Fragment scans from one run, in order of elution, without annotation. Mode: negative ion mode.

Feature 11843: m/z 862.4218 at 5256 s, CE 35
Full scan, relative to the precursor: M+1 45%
Ion m/z:
802.4172,803.4444,844.4102
height:
999,88,62

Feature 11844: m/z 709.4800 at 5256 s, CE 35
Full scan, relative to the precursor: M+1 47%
Ion m/z:
279.2227,280.3013,447.2419,448.3316
height:
999,374,147,75

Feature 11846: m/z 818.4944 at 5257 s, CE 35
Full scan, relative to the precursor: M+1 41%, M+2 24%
Ion m/z:
782.4769
height:
999

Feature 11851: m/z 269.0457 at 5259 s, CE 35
Ion m/z:
149.0784,150.9510,201.0702,213.9738,223.1496,225.1619,227.1229,241.1304,251.1065,254.1843
height:
158,132,422,691,174,788,145,138,241,999

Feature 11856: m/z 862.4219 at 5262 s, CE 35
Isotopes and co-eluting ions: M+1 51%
Ion m/z:
802.5113,803.4299,804.5331,845.4072
height:
102,999,51,86

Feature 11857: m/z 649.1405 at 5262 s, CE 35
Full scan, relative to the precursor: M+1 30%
Ion m/z:
566.5419,577.3111,605.2282,631.2364
height:
44,53,999,125

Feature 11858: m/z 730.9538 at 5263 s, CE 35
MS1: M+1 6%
Ion m/z:
431.0703,531.1431,580.9548,606.7824,657.1378,670.2787,684.1257,687.4600,712.2973,713.2348
height:
673,659,465,357,340,300,338,999,351,946

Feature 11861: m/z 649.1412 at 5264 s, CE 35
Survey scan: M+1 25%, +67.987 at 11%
Ion m/z:
369.4529,542.3104,595.1594,605.1913
height:
41,42,41,999

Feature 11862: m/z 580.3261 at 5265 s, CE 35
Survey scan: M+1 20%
Ion m/z:
347.3729,365.2849,562.2539
height:
62,85,999

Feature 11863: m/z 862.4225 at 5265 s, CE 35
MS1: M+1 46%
Ion m/z:
802.6149,803.4260,804.5106,845.5010
height:
97,999,63,78

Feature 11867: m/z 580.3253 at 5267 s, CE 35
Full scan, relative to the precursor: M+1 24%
Ion m/z:
347.3734,365.2927,562.2618
height:
62,88,999

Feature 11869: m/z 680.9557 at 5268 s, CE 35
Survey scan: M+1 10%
Ion m/z:
249.1542,281.1080,331.1183,381.0461,449.2596,481.1031,633.6266,636.1805,662.1590,663.4291
height:
203,278,311,348,999,221,243,523,221,596

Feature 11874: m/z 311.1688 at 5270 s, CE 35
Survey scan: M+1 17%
Ion m/z:
182.9646,183.9914,225.2517,239.1745,247.2652,249.1570,265.3100,267.1966,283.2509,293.2751
height:
999,870,58,57,142,277,65,401,118,693

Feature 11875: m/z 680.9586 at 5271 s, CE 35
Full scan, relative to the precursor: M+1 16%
Ion m/z:
249.1969,331.2380,431.2904,449.1485,480.9314,506.1155,591.2418,636.0656,636.8557,662.3985
height:
419,174,174,999,163,294,142,524,174,287

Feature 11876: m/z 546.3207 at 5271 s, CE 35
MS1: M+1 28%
Ion m/z:
349.3594
height:
999

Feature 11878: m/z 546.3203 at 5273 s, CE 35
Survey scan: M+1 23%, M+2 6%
Ion m/z:
349.3527
height:
999

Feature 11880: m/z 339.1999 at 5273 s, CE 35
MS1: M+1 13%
Ion m/z:
183.0019,184.0938,197.0720,267.1921,271.2810,275.2657,295.1945,321.2743,323.2296
height:
999,81,47,56,51,55,296,268,41

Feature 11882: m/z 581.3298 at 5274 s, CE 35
Ion m/z:
365.3333,366.3880,562.2755,563.3669
height:
57,59,492,999

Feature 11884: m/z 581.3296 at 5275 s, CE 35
Ion m/z:
366.2925,562.3384,563.3321
height:
67,278,999

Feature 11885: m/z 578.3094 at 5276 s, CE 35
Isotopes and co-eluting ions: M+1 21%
Ion m/z:
211.1598,229.1476,241.2358,265.2948,283.2863,408.2310,480.3146,492.9075,518.4274,534.3445
height:
108,91,183,54,487,999,156,92,116,76

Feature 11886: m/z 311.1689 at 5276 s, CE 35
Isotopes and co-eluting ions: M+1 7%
Ion m/z:
182.9884,184.0031,242.8870,247.2926,249.3110,251.1304,255.2593,267.3365,293.1991,296.2543
height:
999,731,51,113,120,75,55,166,426,56

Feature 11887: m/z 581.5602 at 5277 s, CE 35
Ion m/z:
366.4379,537.1462,563.4076
height:
85,43,999

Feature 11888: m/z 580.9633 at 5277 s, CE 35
Ion m/z:
347.3395,365.3773,562.2961,563.4046
height:
58,94,999,263

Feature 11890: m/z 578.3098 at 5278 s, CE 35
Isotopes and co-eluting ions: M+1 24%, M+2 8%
Ion m/z:
211.1396,241.2794,283.2144,408.3430,459.8951,480.2488,493.1661,516.1093,517.8841,563.2350
height:
260,214,840,999,109,307,131,112,263,115

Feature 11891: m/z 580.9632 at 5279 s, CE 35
Ion m/z:
347.3458,365.3500,562.3441,563.3157
height:
66,94,999,258

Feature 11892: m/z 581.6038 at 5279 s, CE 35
Ion m/z:
281.0717,366.3761,563.3176
height:
54,93,999

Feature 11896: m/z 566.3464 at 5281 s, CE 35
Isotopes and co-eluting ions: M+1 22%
Ion m/z:
506.2850
height:
999

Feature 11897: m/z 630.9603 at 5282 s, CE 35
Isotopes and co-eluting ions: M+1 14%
Ion m/z:
199.1467,201.0980,218.8565,281.0641,331.2292,381.0137,431.0939,563.2712,570.0147,612.3969
height:
298,313,281,758,671,999,559,350,266,284

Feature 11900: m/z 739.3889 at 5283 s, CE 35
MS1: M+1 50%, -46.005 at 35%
Ion m/z:
249.2569,443.1492,461.3784,479.1232,693.4120,703.3699,721.6742
height:
56,41,76,68,999,44,79

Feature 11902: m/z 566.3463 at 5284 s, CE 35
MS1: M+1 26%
Ion m/z:
506.4193
height:
999

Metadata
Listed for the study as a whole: Petroselinum crispum, blank sample
Instrument: LTQ-FT (Thermo Fisher Scientific)
Sample: organism: Petroselinum crispum; treatment: greenhouse grown; tissue: shoot; cultivar: Paramount
Dataset: LC-MS analysis of parsley
